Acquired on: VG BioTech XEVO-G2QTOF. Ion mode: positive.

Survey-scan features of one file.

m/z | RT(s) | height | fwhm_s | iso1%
156.963 | 15 | 1.4e2 | 4 | -
153.127 | 15 | 1.2e2 | 1 | -
154.967 | 16 | 1.1e2 | 2 | -
163.940 | 16 | 2.6e2 | 4 | -
107.950 | 16 | 2.1e2 | 9 | -
96.961 | 16 | 2.3e2 | 5 | -
223.062 | 16 | 1.2e2 | 3 | -
142.960 | 17 | 1.9e2 | 2 | -
171.994 | 17 | 1.6e2 | 2 | -
145.953 | 17 | 1.6e2 | 2 | -
169.977 | 17 | 1.5e2 | 9 | -
147.928 | 17 | 1.2e2 | 5 | -
184.984 | 17 | 2.7e2 | 3 | -
182.964 | 18 | 2.8e2 | 6 | -
97.967 | 18 | 1.8e2 | 7 | -
117.935 | 18 | 2.2e2 | 2 | -
154.970 | 18 | 1.2e2 | 1 | -
223.067 | 18 | 1.5e2 | 4 | -
130.007 | 19 | 2.6e2 | 9 | -
154.964 | 21 | 1.1e2 | 5 | -
96.963 | 21 | 1.1e2 | 6 | -
145.950 | 21 | 1.6e2 | 3 | -
118.942 | 21 | 3.5e2 | 7 | -
97.970 | 21 | 1.9e2 | 6 | -
184.984 | 22 | 2.5e2 | 10 | -
163.942 | 22 | 1.9e2 | 4 | -
199.983 | 22 | 1.1e2 | 4 | -
171.991 | 22 | 1.9e2 | 6 | -
102.013 | 22 | 1.5e2 | 2 | -
149.932 | 22 | 1.2e2 | 2 | -
156.967 | 23 | 2.0e2 | 3 | -
163.936 | 24 | 2.1e2 | 3 | -
117.933 | 24 | 2.0e2 | 2 | -
107.947 | 24 | 1.5e2 | 3 | -
184.987 | 24 | 2.9e2 | 10 | -
159.968 | 24 | 3.3e2 | 4 | -
96.958 | 24 | 2.1e2 | 2 | -
130.011 | 24 | 1.5e2 | 3 | -
171.997 | 24 | 1.2e2 | 3 | -
136.953 | 24 | 1.2e2 | 2 | -
106.992 | 25 | 1.2e2 | 4 | -
147.930 | 25 | 1.4e2 | 5 | -
140.993 | 25 | 1.1e2 | 2 | -
186.981 | 26 | 1.5e2 | 7 | -
117.935 | 27 | 2.9e2 | 9 | -
142.959 | 27 | 2.0e2 | 13 | -
169.975 | 27 | 1.2e2 | 4 | -
157.999 | 27 | 3.0e2 | 7 | -
130.007 | 28 | 2.2e2 | 7 | -
139.964 | 28 | 3.1e2 | 3 | -
258.888 | 28 | 1.4e2 | 4 | -
182.963 | 30 | 1.6e2 | 4 | -
199.987 | 30 | 1.2e2 | 3 | -
102.013 | 30 | 1.2e2 | 4 | -
154.989 | 30 | 1.1e2 | 3 | -
97.968 | 31 | 1.9e2 | 9 | -
161.968 | 31 | 1.4e2 | 9 | -
159.959 | 31 | 1.2e2 | 4 | -
156.966 | 32 | 2.3e2 | 3 | -
89.940 | 32 | 1.1e2 | 3 | -
96.961 | 32 | 1.7e2 | 5 | -
143.963 | 32 | 2.2e2 | 3 | -
182.967 | 33 | 1.3e2 | 2 | -
130.008 | 33 | 2.6e2 | 5 | -
142.962 | 33 | 2.5e2 | 3 | -
107.950 | 34 | 1.8e2 | 3 | -
186.983 | 34 | 1.7e2 | 4 | -
169.976 | 34 | 1.3e2 | 2 | -
154.993 | 34 | 1.2e2 | 3 | -
199.988 | 34 | 1.3e2 | 3 | -
161.971 | 34 | 1.2e2 | 2 | -
143.958 | 35 | 3.6e2 | 32 | -
159.969 | 36 | 3.9e2 | 3 | 10
182.958 | 36 | 1.7e2 | 4 | -
96.958 | 36 | 1.1e2 | 2 | -
145.933 | 37 | 1.3e2 | 5 | -
97.969 | 37 | 1.7e2 | 3 | -
156.963 | 37 | 1.2e2 | 5 | -
149.931 | 37 | 1.2e2 | 5 | -
117.934 | 38 | 1.7e2 | 4 | -
96.962 | 38 | 1.5e2 | 5 | -
145.955 | 38 | 1.1e2 | 3 | -
171.993 | 39 | 3.4e2 | 4 | -
161.968 | 39 | 1.5e2 | 3 | -
172.980 | 39 | 1.2e2 | 2 | -
159.963 | 40 | 2.2e2 | 5 | -
145.929 | 40 | 2.0e2 | 6 | -
139.963 | 40 | 1.7e2 | 8 | -
147.932 | 41 | 2.3e2 | 2 | -
184.985 | 41 | 2.2e2 | 5 | -
96.960 | 41 | 1.3e2 | 2 | -
107.951 | 41 | 1.5e2 | 2 | -
142.963 | 41 | 1.2e2 | 2 | -
231.918 | 43 | 2.7e2 | 4 | -
82.013 | 44 | 3.7e2 | 5 | -
272.943 | 44 | 3.2e2 | 3 | -
107.000 | 45 | 3.2e2 | 5 | -
140.959 | 45 | 2.4e2 | 5 | -
146.164 | 45 | 1.8e2 | 7 | -
336.946 | 52 | 3.6e2 | 5 | -
173.021 | 55 | 1.8e2 | 6 | -
225.015 | 56 | 3.6e2 | 10 | -
174.078 | 57 | 3.4e2 | 8 | -
187.109 | 57 | 3.3e2 | 5 | -
144.100 | 57 | 3.1e2 | 8 | -
349.055 | 57 | 2.5e2 | 5 | -
101.023 | 57 | 2.0e2 | 11 | -
482.106 | 57 | 1.6e2 | 5 | -
419.973 | 57 | 1.5e2 | 8 | -
88.039 | 57 | 1.4e2 | 8 | -
147.064 | 58 | 3.7e2 | 4 | -
370.084 | 58 | 3.7e2 | 4 | -
837.137 | 58 | 3.4e2 | 7 | -
143.033 | 58 | 3.4e2 | 10 | -
168.989 | 58 | 2.9e2 | 9 | -
140.993 | 58 | 2.9e2 | 11 | -
664.128 | 58 | 2.9e2 | 4 | -
354.103 | 58 | 2.3e2 | 7 | -
410.018 | 58 | 2.1e2 | 3 | -
613.151 | 58 | 2.0e2 | 3 | -
531.051 | 58 | 1.8e2 | 8 | -
171.030 | 58 | 1.7e2 | 8 | -
128.069 | 58 | 1.6e2 | 8 | -
530.055 | 58 | 1.6e2 | 4 | -
87.043 | 58 | 1.5e2 | 10 | -
113.023 | 60 | 1.7e2 | 8 | -
365.102 | 60 | 1.3e2 | 7 | -
174.885 | 60 | 1.1e2 | 7 | -
111.047 | 61 | 1.2e2 | 4 | -
145.054 | 63 | 2.7e2 | 4 | -
291.009 | 63 | 2.2e2 | 5 | -
150.982 | 63 | 1.5e2 | 5 | -
140.996 | 63 | 1.4e2 | 7 | -
278.972 | 63 | 2.4e2 | 5 | -
233.982 | 63 | 1.9e2 | 7 | -
113.964 | 64 | 1.9e2 | 5 | -
177.954 | 64 | 1.3e2 | 4 | -
129.020 | 64 | 3.0e2 | 6 | -
291.015 | 64 | 2.3e2 | 7 | -
334.966 | 64 | 2.2e2 | 4 | -
206.952 | 64 | 2.1e2 | 4 | -
131.032 | 64 | 1.7e2 | 14 | -
102.090 | 64 | 1.2e2 | 3 | -
350.999 | 64 | 1.2e2 | 3 | -
275.999 | 65 | 1.9e2 | 2 | -
158.960 | 65 | 1.8e2 | 3 | -
115.038 | 65 | 2.9e2 | 7 | -
187.001 | 65 | 2.4e2 | 2 | -
291.021 | 65 | 2.2e2 | 5 | -
310.079 | 65 | 2.1e2 | 5 | -
279.980 | 65 | 1.5e2 | 4 | -
264.023 | 65 | 1.3e2 | 4 | -
160.060 | 66 | 3.6e2 | 5 | -
177.958 | 66 | 2.0e2 | 2 | -
275.974 | 66 | 1.7e2 | 4 | -
127.040 | 66 | 1.6e2 | 7 | -
369.009 | 66 | 1.4e2 | 5 | -
286.915 | 66 | 3.1e2 | 6 | -
229.973 | 66 | 2.7e2 | 8 | -
323.967 | 66 | 1.7e2 | 2 | -
177.951 | 66 | 1.5e2 | 4 | -
264.017 | 66 | 1.2e2 | 3 | -
285.907 | 66 | 1.1e2 | 5 | -
189.042 | 67 | 4.0e2 | 4 | -
335.976 | 67 | 2.8e2 | 2 | -
265.013 | 67 | 1.2e2 | 3 | -
254.965 | 67 | 1.2e2 | 3 | -
98.987 | 67 | 2.2e2 | 1 | -
307.088 | 68 | 2.6e2 | 2 | -
259.966 | 68 | 1.8e2 | 1 | -
89.027 | 68 | 1.7e2 | 2 | -
186.998 | 68 | 2.5e2 | 5 | -
223.062 | 68 | 1.6e2 | 3 | -
131.036 | 68 | 1.9e2 | 6 | -
206.961 | 68 | 1.9e2 | 1 | -
229.976 | 69 | 2.7e2 | 5 | -
172.060 | 69 | 1.3e2 | 2 | -
139.036 | 69 | 1.7e2 | 3 | -
85.028 | 69 | 1.7e2 | 2 | -
335.971 | 69 | 1.4e2 | 5 | -
128.951 | 69 | 2.4e2 | 3 | -
319.982 | 69 | 1.6e2 | 4 | -
363.972 | 70 | 3.6e2 | 3 | -
310.088 | 70 | 2.9e2 | 4 | -
285.919 | 70 | 1.3e2 | 3 | -
298.100 | 70 | 1.2e2 | 5 | -
177.955 | 70 | 1.4e2 | 4 | -
346.047 | 70 | 1.2e2 | 2 | -
150.062 | 70 | 2.7e2 | 5 | -
133.033 | 70 | 1.6e2 | 4 | -
141.962 | 70 | 3.1e2 | 3 | -
405.001 | 70 | 1.6e2 | 4 | -
114.967 | 70 | 1.1e2 | 8 | -
114.973 | 72 | 1.1e2 | 5 | -
98.984 | 72 | 2.3e2 | 3 | -
233.053 | 72 | 2.0e2 | 3 | -
113.964 | 72 | 1.8e2 | 8 | -
217.948 | 72 | 1.1e2 | 5 | -
335.979 | 73 | 3.0e2 | 5 | -
381.086 | 73 | 1.9e2 | 5 | -
